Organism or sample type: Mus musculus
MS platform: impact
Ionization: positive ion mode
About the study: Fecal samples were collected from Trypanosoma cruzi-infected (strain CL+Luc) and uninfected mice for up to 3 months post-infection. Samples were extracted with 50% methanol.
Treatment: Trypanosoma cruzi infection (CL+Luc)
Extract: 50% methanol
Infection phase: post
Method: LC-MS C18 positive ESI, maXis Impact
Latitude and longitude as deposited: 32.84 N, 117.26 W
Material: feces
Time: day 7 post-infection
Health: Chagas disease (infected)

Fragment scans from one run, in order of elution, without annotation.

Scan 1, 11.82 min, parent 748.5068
strong (>30%): 725.5006 725.8362 726.1705 726.5054
medium (5-30%): 726.8394 727.1720 744.8389 746.5164
weak (<5%): 745.5067 745.8345

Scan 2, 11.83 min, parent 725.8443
strong (>30%): 725.8354
weak (<5%): 389.2522 409.2709 438.2908 447.2970 467.3091 496.3343 563.3781 621.4173 679.4578

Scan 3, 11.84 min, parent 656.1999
strong (>30%): 656.1924
weak (<5%): 216.9274 371.2460 518.3503 569.3724 605.4091 652.4507 652.9410 653.3870

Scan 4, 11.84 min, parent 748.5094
strong (>30%): 725.5004 725.8349 726.1697 726.5063
medium (5-30%): 726.8379
weak (<5%): 727.1713 744.8497 745.8513

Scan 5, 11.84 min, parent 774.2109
strong (>30%): 774.1998
medium (5-30%): 725.5015 725.8356 726.1744
weak (<5%): 424.2759 726.4969 726.8400 754.8586 755.1835 770.5295

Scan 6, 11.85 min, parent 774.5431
strong (>30%): 774.5337
medium (5-30%): 725.5062 725.8332
weak (<5%): 226.9552 424.2742 496.3360 726.1710 726.5034 771.8633 772.5298

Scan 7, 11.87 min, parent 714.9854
strong (>30%): 380.2484 409.2712 438.2927 467.3159 496.3320 714.9789
medium (5-30%): 447.2949 525.3554 525.8530 554.3718

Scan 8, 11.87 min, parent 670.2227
strong (>30%): 666.9471 667.1996 667.4476 667.7017
medium (5-30%): 656.1900 667.9504 668.2021
weak (<5%): 655.9343 668.4443

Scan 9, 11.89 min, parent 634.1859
strong (>30%): 634.1794
medium (5-30%): 226.9528
weak (<5%): 424.2762 569.3960 630.6786 631.1772 631.4322 632.4415

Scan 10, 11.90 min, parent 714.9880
strong (>30%): 380.2479 409.2717 438.2913 467.3123 496.3336 714.9789
medium (5-30%): 389.2569 467.8101 525.3505 525.8531

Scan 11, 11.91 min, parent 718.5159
strong (>30%): 380.2465 409.2708 438.2916 447.2974 467.3116 496.3336 525.3553 714.9816 715.2331 715.4815

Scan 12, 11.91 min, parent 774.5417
strong (>30%): 774.5335
weak (<5%): 482.3187 496.3322 511.3337 569.3757 725.4966 725.8335 726.1749 726.5021 773.0178

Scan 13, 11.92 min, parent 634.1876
strong (>30%): 634.1799
medium (5-30%): 226.9596
weak (<5%): 496.8343 630.9305 631.1740 631.4144 631.4619

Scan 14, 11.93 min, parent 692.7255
strong (>30%): 692.7152
medium (5-30%): 689.2116 689.4578 689.7215
weak (<5%): 158.9694 656.1950 678.2123 688.9741 689.9694 690.2137

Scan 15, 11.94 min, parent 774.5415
strong (>30%): 774.5336
weak (<5%): 447.2960 467.3134 482.8163 511.3319 725.5024 725.8336 726.1676 726.4976 773.0175

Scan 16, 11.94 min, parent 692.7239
strong (>30%): 692.7158
medium (5-30%): 689.2189 689.4646
weak (<5%): 402.2634 503.3155 677.9451 678.2113 681.4455 688.9678 689.6982

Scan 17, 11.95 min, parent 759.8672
strong (>30%): 759.8588
medium (5-30%): 740.1771 740.5079 740.8492
weak (<5%): 132.1074 389.2577 409.2692 467.3083 489.3287 741.1759

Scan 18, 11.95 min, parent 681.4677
strong (>30%): 677.9509 678.2055 678.4576 678.7085 681.4579
medium (5-30%): 667.1969 667.4492 678.9580 679.2098 679.4573

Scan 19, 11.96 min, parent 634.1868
strong (>30%): 634.1788
weak (<5%): 90.9833 158.9690 226.9562 453.2919 631.4211

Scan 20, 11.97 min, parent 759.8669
strong (>30%): 759.8586
weak (<5%): 226.9556 389.2487 409.2699 467.3086 525.3571 714.7275 740.1786 740.5099 740.8464

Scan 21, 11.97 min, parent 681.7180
strong (>30%): 681.7100
medium (5-30%): 667.1970 678.2062 678.4563 678.7048 679.4552
weak (<5%): 226.9571 666.9428 678.9655 679.2148

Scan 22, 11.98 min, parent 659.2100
strong (>30%): 655.9426 656.1922 656.4428 656.6923
medium (5-30%): 656.9412 657.1931
weak (<5%): 226.9546 645.1865 645.4312 657.4545

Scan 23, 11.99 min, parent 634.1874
strong (>30%): 634.1793
weak (<5%): 90.9829 158.9692 226.9507 554.3567 632.4533

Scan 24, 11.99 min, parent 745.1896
strong (>30%): 725.5021 725.8373 726.1701 745.1820
medium (5-30%): 726.4993 726.8406
weak (<5%): 725.7475 725.9838 741.5129 743.2482

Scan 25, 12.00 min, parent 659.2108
strong (>30%): 655.9393 656.1937 656.4434 656.6931 659.2014
medium (5-30%): 656.9437 657.1859
weak (<5%): 644.9328 645.1819 645.4329

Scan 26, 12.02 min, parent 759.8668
strong (>30%): 759.8582
weak (<5%): 402.2608 409.2744 438.2917 467.3122 489.3174 496.3354 525.3558 576.3920 740.5129

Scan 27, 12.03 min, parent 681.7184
strong (>30%): 681.7088
weak (<5%): 513.3361 533.3483 677.9435 678.2076 678.4478 678.7115 678.9550 679.2099 679.4609

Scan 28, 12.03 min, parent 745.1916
strong (>30%): 745.1827
medium (5-30%): 725.4977 725.8375 726.1691 726.5054
weak (<5%): 467.3168 496.3342 554.3771 743.0113 743.2540

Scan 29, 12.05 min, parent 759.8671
strong (>30%): 759.8594
weak (<5%): 117.0961 226.9551 409.2693 431.2802 438.2937 460.3066 489.3236 518.3436 740.2480

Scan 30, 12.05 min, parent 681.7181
strong (>30%): 681.7083
weak (<5%): 417.2630 427.2594 431.2728 678.1999 678.4494 678.6909 678.9571 679.2120 679.4647

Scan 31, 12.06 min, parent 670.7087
strong (>30%): 670.7028
medium (5-30%): 667.2013 667.4506 667.7000
weak (<5%): 655.9456 656.1984 666.9528 667.7866 667.9547 668.1167

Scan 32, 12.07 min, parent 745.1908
strong (>30%): 745.1829
medium (5-30%): 725.8344
weak (<5%): 389.2506 409.2676 438.2878 496.3316 679.4630 725.5005 726.1691 726.5051

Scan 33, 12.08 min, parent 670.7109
strong (>30%): 670.7032
medium (5-30%): 667.2048
weak (<5%): 176.0733 439.2818 583.9031 656.1900 656.4424 667.4549 667.6916 667.7879

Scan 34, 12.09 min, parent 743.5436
strong (>30%): 725.4988 740.2484 740.5049 740.7509
medium (5-30%): 438.2921 725.8331 740.0016 740.1782 741.0035 741.2515

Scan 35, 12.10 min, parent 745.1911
strong (>30%): 745.1827
weak (<5%): 380.2480 409.2710 438.2916 467.3102 496.3339 725.5035 725.8311 726.1765 743.5132

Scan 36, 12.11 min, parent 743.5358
strong (>30%): 725.8345 740.0037 740.2486 740.4984 740.7477
medium (5-30%): 447.2974 496.3337 725.4980 740.1814 740.9987

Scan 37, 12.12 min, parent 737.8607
strong (>30%): 389.2554 409.2663 409.7736 438.2912 447.2921 467.3073 467.8135 496.3330 525.3535 554.3754

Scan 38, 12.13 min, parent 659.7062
strong (>30%): 659.6982
medium (5-30%): 656.1886 656.4462 656.6915
weak (<5%): 216.9280 226.9545 644.9340 645.1780 655.9316 656.9443

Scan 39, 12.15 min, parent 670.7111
strong (>30%): 670.7012
weak (<5%): 170.0328 177.1157 226.9522 475.3100 482.3077 667.1984 667.4416 667.5032 667.6934

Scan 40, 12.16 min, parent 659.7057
strong (>30%): 659.6978
medium (5-30%): 656.1913
weak (<5%): 90.9800 158.9683 226.9522 645.4395 656.4429 656.6951 656.9370 657.2079

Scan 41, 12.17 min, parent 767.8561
strong (>30%): 744.8475 745.1827 745.5158 745.8498
medium (5-30%): 746.1849
weak (<5%): 226.9556 746.5162 764.8531 765.1948 765.5253

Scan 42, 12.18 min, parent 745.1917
strong (>30%): 745.1823
weak (<5%): 380.2499 409.2710 438.2892 447.2979 467.3142 496.3311 554.3768 679.4631 729.4899

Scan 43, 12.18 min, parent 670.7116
strong (>30%): 670.7023
weak (<5%): 226.9501 438.2942 475.3094 496.3258 512.3320 666.9607 667.2026 667.7875 668.4453

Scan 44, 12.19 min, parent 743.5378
strong (>30%): 409.2715 438.2878 447.2959 467.3083 496.3289 739.9923 740.2441 740.4954 740.7524 740.9976

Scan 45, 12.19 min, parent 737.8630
strong (>30%): 380.2512 389.2528 409.2695 438.2918 467.3112 467.8147 496.3326 496.8357 525.3539 554.3706

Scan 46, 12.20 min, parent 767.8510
strong (>30%): 744.8471 745.1804 745.5150 745.8507
medium (5-30%): 746.1865
weak (<5%): 746.5208 764.5298 765.1898 765.5167

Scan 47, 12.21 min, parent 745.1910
strong (>30%): 745.1802
weak (<5%): 409.2707 438.2899 467.3091 496.3294 525.3544 554.3713 679.4611 729.2343 737.5001

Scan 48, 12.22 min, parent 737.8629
strong (>30%): 380.2490 409.2701 438.2903 447.2934 467.3096 467.8105 496.3304 496.8347 525.3522 554.3729

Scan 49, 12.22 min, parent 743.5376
strong (>30%): 438.2918 467.3093 525.3521 729.2380 739.9921 740.2414 740.4975 740.7431
medium (5-30%): 409.2697 496.3321

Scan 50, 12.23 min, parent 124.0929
strong (>30%): 122.1002 124.0910
medium (5-30%): 79.0595 83.0651 106.0698 107.0764 120.0859 121.0918
weak (<5%): 66.0400 105.0490

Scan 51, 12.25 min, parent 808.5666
strong (>30%): 745.1762 759.5173 759.8566 760.1929
medium (5-30%): 226.9529 475.3165 744.8462 745.5200 745.8553 760.5278
